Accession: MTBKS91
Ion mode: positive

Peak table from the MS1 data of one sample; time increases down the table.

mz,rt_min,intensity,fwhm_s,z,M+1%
1132.551,5.82,6.9e4,7,1,52
496.239,5.82,4.2e4,11,-,-
1148.525,5.82,3.8e4,6,1,49
1081.567,5.82,3.2e4,5,2,129
1190.588,5.82,3.2e4,8,2,185
506.192,5.82,3.0e4,9,-,-
1110.569,5.84,2.2e5,6,2,83
121.396,5.84,1.2e5,7,-,-
121.508,5.84,6.2e4,7,-,-
588.759,5.84,4.6e4,5,2,51
228.090,5.84,3.3e4,7,-,-
398.178,5.84,3.0e4,13,-,-
451.124,5.86,1.2e5,8,1,19
377.507,5.86,8.0e4,6,3,58
445.288,5.86,7.9e4,6,2,30
289.071,5.87,2.5e5,7,1,12
588.389,5.87,2.5e5,7,1,26
531.286,5.87,9.3e4,7,2,52
426.337,5.87,5.1e4,11,-,-
533.764,5.87,4.6e4,6,2,42
303.086,5.87,3.7e4,6,-,-
541.751,5.87,3.6e4,7,-,-
1044.537,5.89,1.6e5,9,1,54
415.137,5.89,4.7e4,7,-,-
1042.521,5.89,3.7e4,7,1,63
691.293,5.89,3.4e4,6,-,-
399.162,5.89,3.2e4,6,-,-
586.374,5.91,4.5e4,6,-,-
675.320,5.91,3.8e4,10,-,-
973.461,5.92,1.6e5,7,1,48
447.311,5.92,1.3e5,7,1,26
923.867,5.92,9.7e4,7,2,57
989.436,5.92,9.1e4,6,1,44
923.616,5.92,8.5e4,6,2,72
495.217,5.92,7.8e4,7,2,47
393.279,5.92,6.6e4,7,1,23
923.366,5.92,4.2e4,7,-,-
1232.820,5.92,3.0e4,7,-,-
813.385,5.92,2.8e4,4,-,-
388.176,5.94,1.7e5,7,1,20
781.329,5.94,8.0e4,6,1,40
940.402,5.94,6.8e4,8,1,45
607.320,5.94,5.5e4,10,2,76
926.422,5.94,5.4e4,7,-,-
1227.602,5.94,5.3e4,7,-,-
257.081,5.94,4.9e4,6,-,-
239.188,5.94,4.1e4,7,-,-
591.352,5.94,2.9e4,7,-,-
473.272,5.94,2.8e4,15,-,-
152.062,5.94,2.7e4,12,-,-
1046.553,5.96,2.8e5,8,1,56
1228.597,5.96,2.6e5,7,1,54
693.298,5.96,2.3e5,11,2,67
742.436,5.96,2.1e5,7,1,34
575.358,5.96,2.0e5,7,1,23
532.294,5.96,1.7e5,6,2,46
759.452,5.96,1.6e5,8,1,41
597.400,5.96,1.4e5,8,1,35
1381.568,5.96,1.3e5,7,1,65
903.495,5.96,1.2e5,10,-,-
1365.594,5.96,1.2e5,6,1,62
1347.643,5.96,1.2e5,7,1,61
682.838,5.96,1.1e5,7,2,64
381.315,5.96,1.1e5,8,1,23
260.173,5.96,1.1e5,7,-,-
1249.526,5.96,1.0e5,7,1,70
1233.552,5.96,8.3e4,7,1,57
691.283,5.96,7.7e4,7,2,52
1031.505,5.96,7.6e4,7,1,51
276.147,5.96,7.3e4,7,-,-
1028.506,5.96,6.8e4,7,1,60
1359.644,5.96,6.7e4,8,-,-
1215.601,5.96,6.7e4,7,1,71
755.364,5.96,6.4e4,10,2,66
1053.547,5.96,5.8e4,8,1,58
561.379,5.96,5.7e4,8,1,33
899.463,5.96,5.2e4,7,1,46
572.358,5.96,4.9e4,8,1,31
689.336,5.96,4.9e4,6,2,57
542.758,5.96,4.4e4,7,-,-
467.301,5.96,3.8e4,8,-,-
1185.590,5.96,3.8e4,7,-,-
737.411,5.96,3.3e4,8,-,-
1318.139,5.96,2.8e4,14,-,-
271.206,5.96,2.7e4,12,-,-
428.352,5.97,1.0e5,8,1,29
275.091,5.97,5.0e4,8,-,-
534.771,5.97,4.4e4,7,2,75
332.279,5.99,4.3e4,6,-,-
1362.148,5.99,4.0e4,6,-,-
723.333,5.99,3.5e4,5,-,-
683.182,5.99,3.1e4,10,-,-
709.416,6.01,1.9e5,16,1,36
439.196,6.01,1.2e5,7,1,18
1363.156,6.01,9.7e4,7,1,110
1349.658,6.01,6.5e4,11,1,66
860.449,6.01,4.8e4,10,1,46
273.221,6.01,3.6e4,8,-,-
527.226,6.01,3.4e4,6,-,-
1316.630,6.01,3.2e4,11,1,109
